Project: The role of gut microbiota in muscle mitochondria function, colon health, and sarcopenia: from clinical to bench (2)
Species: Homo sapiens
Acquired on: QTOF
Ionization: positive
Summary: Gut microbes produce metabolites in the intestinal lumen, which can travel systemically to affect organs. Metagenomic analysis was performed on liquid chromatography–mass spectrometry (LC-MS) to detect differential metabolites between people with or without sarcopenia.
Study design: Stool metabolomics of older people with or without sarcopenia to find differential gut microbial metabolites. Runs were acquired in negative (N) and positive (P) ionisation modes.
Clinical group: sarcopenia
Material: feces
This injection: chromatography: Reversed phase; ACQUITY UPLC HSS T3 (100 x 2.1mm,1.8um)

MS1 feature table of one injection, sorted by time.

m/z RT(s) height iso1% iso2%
163.123 75 4.2e2 - -
167.023 75 4.1e2 - -
203.175 75 2.9e2 - -
276.150 75 2.8e2 - -
156.980 75 7.7e2 - -
240.087 75 6.9e2 - -
149.046 75 4.3e2 - -
98.962 75 4.1e2 - -
341.170 75 2.9e2 - -
270.133 76 1.2e3 - -
179.964 76 7.4e2 - -
251.074 76 6.7e2 - -
269.113 76 5.9e2 - -
245.160 76 4.5e2 - -
196.097 76 3.7e2 - -
257.977 76 2.9e2 - -
185.997 77 1.2e3 - -
143.082 77 7.1e2 - -
267.056 77 6.3e2 - -
56.966 77 5.2e2 - -
204.008 77 4.8e2 - -
187.087 77 4.1e2 - -
82.015 77 3.8e2 - -
226.108 77 3.8e2 - -
210.112 77 3.5e2 - -
204.123 77 3.4e2 - -
51.477 77 2.9e2 - -
242.113 77 2.8e2 - -
166.134 77 2.6e2 - -
269.087 77 1.5e3 - -
307.044 77 1.3e3 - -
255.144 77 9.6e2 - -
173.066 77 8.3e2 - -
103.054 77 5.7e2 - -
192.017 77 4.0e2 - -
73.066 77 2.9e2 - -
138.092 78 1.1e3 - -
406.171 78 5.5e2 - -
113.035 78 4.7e2 - -
110.035 78 4.1e2 - -
91.055 78 3.3e2 - -
185.092 78 1.3e3 - -
253.118 78 3.4e2 - -
159.031 78 2.8e2 - -
280.165 79 6.2e2 - -
225.123 79 5.0e2 - -
77.039 79 4.5e2 - -
115.952 79 2.4e2 - -
267.134 79 5.7e2 - -
316.084 80 7.3e2 - -
140.034 80 5.4e2 - -
189.123 80 4.3e2 - -
258.992 80 3.4e2 - -
241.119 80 3.2e2 - -
198.089 80 3.0e2 - -
212.092 80 6.5e2 - -
228.171 80 2.6e2 - -
88.076 81 5.5e2 - -
230.102 81 4.8e2 - -
98.060 81 4.2e2 - -
127.123 81 4.1e2 - -
132.958 81 3.3e2 - -
157.097 81 8.1e2 - -
174.113 81 6.6e2 - -
184.028 81 5.9e2 - -
193.106 81 2.6e2 - -
182.080 82 1.1e3 - -
142.087 82 6.7e2 - -
227.149 82 3.8e2 - -
198.093 82 3.1e2 - -
89.108 82 6.1e2 - -
252.977 82 2.8e2 - -
245.096 83 4.4e2 - -
170.129 83 2.8e2 - -
151.061 83 5.0e2 - -
194.118 83 3.3e2 - -
213.123 83 3.0e2 - -
123.055 84 1.2e3 - -
299.073 84 3.6e2 - -
136.930 84 3.1e2 - -
247.164 84 4.0e2 - -
153.979 84 3.3e2 - -
294.217 84 2.9e2 - -
210.075 85 4.8e2 - -
153.065 85 1.1e3 - -
204.082 85 5.7e2 - -
253.093 85 3.2e2 - -
179.033 85 3.1e2 - -
114.066 85 3.0e2 - -
275.075 86 1.1e3 - -
291.049 86 7.0e2 - -
397.218 86 6.6e2 - -
267.097 86 5.5e2 - -
110.035 86 5.0e2 - -
94.041 86 4.5e2 - -
150.055 86 3.3e2 - -
168.064 86 3.2e2 - -
189.124 86 3.8e2 - -
196.098 86 2.9e2 - -
140.081 87 4.6e2 - -
159.031 87 4.2e2 - -
375.213 87 3.9e2 - -
127.956 87 2.7e2 - -
181.058 88 3.3e2 - -
96.962 88 3.2e2 - -
198.062 88 8.0e2 - -
426.245 88 4.2e2 - -
262.164 88 3.1e2 - -
53.020 89 6.7e2 - -
125.026 89 6.1e2 - -
173.079 89 5.5e2 - -
268.104 89 1.6e3 - -
182.129 89 7.7e2 - -
135.030 89 7.2e2 - -
95.061 89 3.8e2 - -
306.059 89 3.6e2 - -
258.145 89 3.1e2 - -
239.138 90 8.4e2 - -
290.086 90 5.9e2 - -
151.096 90 4.0e2 - -
230.150 90 3.8e2 - -
78.968 90 3.6e2 - -
187.087 90 7.8e2 - -
224.128 90 4.6e2 - -
159.077 90 3.5e2 - -
70.943 90 3.0e2 - -
130.087 90 2.8e2 - -
107.049 91 1.1e3 - -
191.121 91 6.4e2 - -
158.118 91 6.5e2 - -
163.072 92 5.4e2 - -
280.202 92 3.7e2 - -
302.207 92 1.0e3 - -
246.995 92 5.3e2 - -
287.972 92 4.5e2 - -
174.051 92 3.5e2 - -
142.976 93 1.1e3 - -
205.969 93 6.9e2 - -
283.983 93 4.3e2 - -
61.012 93 3.4e2 - -
273.145 93 4.6e2 - -
128.951 93 3.7e2 - -
158.020 93 3.4e2 - -
322.185 93 2.5e2 - -
279.135 94 3.4e2 - -
483.196 94 4.6e2 - -
272.937 94 3.5e2 - -
337.172 95 7.0e2 - -
245.160 95 5.3e2 - -
132.958 95 4.8e2 - -
194.119 95 3.6e2 - -
61.527 95 3.4e2 - -
141.006 95 3.4e2 - -
128.070 95 3.2e2 - -
214.117 95 3.1e2 - -
166.051 95 3.0e2 - -
290.139 95 2.6e2 - -
70.981 95 1.0e3 - -
113.964 95 7.5e2 - -
91.015 95 4.4e2 - -
183.112 95 3.6e2 - -
184.060 96 6.0e2 - -
143.019 96 5.8e2 - -
177.948 96 5.2e2 - -
192.065 96 5.0e2 - -
159.993 96 4.5e2 - -
183.051 96 3.2e2 - -
297.145 96 3.0e2 - -
441.186 96 5.9e2 - -
320.171 96 5.0e2 - -
153.979 96 4.1e2 - -
151.123 96 3.8e2 - -
170.081 97 5.7e2 - -
257.150 97 4.3e2 - -
237.087 97 4.2e2 - -
288.192 97 4.1e2 - -
200.091 97 3.8e2 - -
382.149 97 3.8e2 - -
223.107 97 9.8e2 - -
267.134 97 4.7e2 - -
294.134 97 4.4e2 - -
136.930 97 4.3e2 - -
190.107 97 4.2e2 - -
228.050 97 4.0e2 - -
126.999 97 3.4e2 - -
141.040 98 8.6e2 - -
199.108 98 3.4e2 - -
171.966 98 9.9e2 - -
251.102 98 3.4e2 - -
150.091 98 3.2e2 - -
131.930 99 7.5e2 - -
145.008 99 6.3e2 - -
78.023 99 5.0e2 - -
334.161 99 4.2e2 - -
111.984 99 4.2e2 - -
145.966 99 2.7e2 - -
256.177 99 1.3e3 - -
187.064 99 1.3e3 - -
360.164 99 3.8e2 - -
229.117 99 3.8e2 - -
91.055 99 3.6e2 - -
127.956 99 3.4e2 - -
131.950 100 1.7e3 - -
82.998 100 1.4e3 - -
70.958 100 8.6e2 - -
176.129 100 6.4e2 - -
126.022 100 5.1e2 - -
242.150 100 5.1e2 - -
122.964 100 4.5e2 - -
104.993 100 4.3e2 - -
277.076 100 4.1e2 - -
70.943 100 3.2e2 - -
81.070 100 2.7e2 - -
194.165 100 6.6e2 - -
116.070 100 5.5e2 - -
215.990 100 4.2e2 - -
142.954 100 4.2e2 - -
246.144 101 1.0e3 - -
96.962 101 5.2e2 - -
190.988 101 4.3e2 - -
536.256 102 7.1e2 - -
112.953 102 6.7e2 - -
158.937 102 5.4e2 - -
71.953 102 5.0e2 - -
206.091 102 1.2e3 - -
182.081 102 6.8e2 - -
296.150 102 4.7e2 - -
137.064 102 4.4e2 - -
119.035 102 4.1e2 - -
235.107 102 2.5e2 - -
100.944 103 4.9e2 - -
112.050 103 4.6e2 - -
245.982 103 3.9e2 - -
152.985 103 3.5e2 - -
87.044 103 3.2e2 - -
143.118 103 9.9e2 - -
170.996 103 7.9e2 - -
171.981 103 5.5e2 - -
331.950 103 4.1e2 - -
230.186 103 3.5e2 - -
304.186 103 3.4e2 - -
215.139 104 8.8e2 - -
175.028 104 7.9e2 - -
298.115 104 5.3e2 - -
200.022 104 4.6e2 - -
189.992 104 4.2e2 - -
241.116 104 3.4e2 - -
101.060 104 3.3e2 - -
255.171 104 3.2e2 - -
191.081 104 1.6e3 - -
180.978 104 1.3e3 - -
255.133 104 7.3e2 - -
339.156 104 5.2e2 - -
311.160 104 4.6e2 - -
239.113 104 4.5e2 - -
187.082 104 4.3e2 - -
217.038 104 4.0e2 - -
159.971 104 3.2e2 - -
341.171 104 2.3e2 - -
99.980 105 1.1e3 - -
162.055 105 8.4e2 - -
157.974 105 7.8e2 - -
170.002 105 7.7e2 - -
69.516 105 4.3e2 - -
288.148 105 4.0e2 - -
194.120 105 3.9e2 - -
249.125 105 2.9e2 - -
265.117 105 2.7e2 - -
256.964 105 1.0e3 - -
223.144 105 7.0e2 - -
69.070 105 5.0e2 - -
212.091 105 4.0e2 - -
115.952 105 3.9e2 - -
74.061 105 3.5e2 - -
213.133 105 3.2e2 - -
270.097 105 3.1e2 - -
250.094 106 1.1e3 - -
254.140 106 5.7e2 - -
191.022 106 5.1e2 - -
289.939 106 5.0e2 - -
237.124 106 3.5e2 - -
114.091 106 1.6e3 - -
195.147 107 6.6e2 - -
345.285 107 4.8e2 - -
349.161 108 2.7e2 - -
534.190 108 1.5e3 - -
105.045 108 1.5e3 - -
267.028 108 1.3e3 - -
248.076 108 1.3e3 25 -
188.068 108 1.1e3 - -
280.026 108 1.0e3 - -
444.097 108 1.0e3 - -
119.073 108 7.9e2 - -
279.018 108 7.2e2 - -
118.065 108 6.7e2 - -
467.079 108 6.3e2 - -
385.084 108 5.7e2 - -
361.022 108 4.7e2 - -
432.107 108 4.4e2 - -
187.964 108 3.9e2 - -
236.128 108 3.8e2 - -
310.089 108 3.4e2 - -
242.150 108 2.8e2 - -
210.050 109 1.7e3 - -
549.154 109 9.5e2 45 -
780.295 109 6.3e2 - -
105.070 109 6.3e2 - -
302.004 109 5.8e2 - -
290.168 109 4.6e2 - -
102.047 109 4.3e2 - -
245.059 109 4.3e2 - -
170.129 109 4.2e2 - -
289.010 109 3.9e2 - -
362.023 109 2.8e2 - -
286.035 110 6.5e2 - -
383.181 110 6.3e2 - -
251.139 110 6.2e2 - -
334.196 110 4.3e2 - -
177.100 110 4.4e2 - -
194.121 110 4.1e2 - -
295.128 110 3.7e2 - -
267.134 110 3.7e2 - -
258.218 111 1.3e3 - -
211.105 111 6.3e2 - -
167.057 111 7.1e2 - -
188.128 111 6.9e2 - -
191.022 111 4.1e2 - -
115.952 111 3.9e2 - -
256.116 111 3.6e2 - -
254.102 111 3.3e2 - -
221.128 111 3.0e2 - -
118.086 111 2.6e2 - -
171.077 112 1.5e3 - -
265.191 112 5.8e2 - -
81.034 112 5.7e2 - -
341.065 112 5.0e2 - -
320.180 112 4.8e2 - -
263.097 112 3.9e2 - -
122.965 112 3.8e2 - -
80.025 112 3.7e2 - -
161.011 112 3.5e2 - -
285.181 112 2.5e2 - -
265.080 112 1.4e3 - -
318.166 112 5.5e2 - -
117.056 112 5.3e2 - -
164.997 112 5.2e2 - -
84.045 112 4.6e2 - -
192.962 112 3.0e2 - -
189.992 112 2.8e2 - -
272.936 112 2.8e2 - -
395.217 113 1.1e3 - -
290.161 113 5.4e2 - -
74.061 113 3.5e2 - -
209.100 113 3.0e2 - -
136.923 113 2.6e2 - -
154.050 113 1.6e3 - -
231.084 113 1.2e3 - -
225.122 113 6.8e2 - -
283.126 113 4.6e2 - -
100.944 113 4.0e2 - -
217.038 113 3.8e2 - -
197.128 113 3.5e2 - -
91.015 113 3.3e2 - -
171.981 113 3.2e2 - -
270.097 113 2.8e2 - -
210.121 114 9.2e2 - -
253.116 114 7.6e2 - -
251.102 114 7.0e2 - -
112.112 114 6.3e2 - -
115.087 114 4.7e2 - -
247.111 114 4.7e2 - -
332.180 114 4.6e2 - -
409.196 114 3.7e2 - -
96.961 114 3.3e2 - -
215.990 114 3.1e2 - -
158.118 114 1.1e3 - -
231.134 114 9.6e2 - -
249.127 114 7.5e2 - -
159.993 114 3.9e2 - -
331.949 114 3.6e2 - -
142.954 114 3.5e2 - -
213.123 114 3.2e2 - -
229.154 115 1.6e3 - -
238.119 115 8.9e2 - -
266.107 115 5.5e2 - -
71.953 115 4.8e2 - -
177.948 115 3.8e2 - -
101.007 115 3.8e2 - -
265.117 115 3.2e2 - -
277.127 115 5.3e2 - -
304.187 115 4.5e2 - -
153.979 115 3.7e2 - -
374.202 115 3.3e2 - -
290.171 116 8.7e2 - -
248.985 116 4.4e2 - -
317.181 116 4.2e2 - -
276.058 116 3.6e2 - -
237.124 116 7.3e2 - -
263.139 116 3.2e2 - -
56.050 117 5.7e2 - -
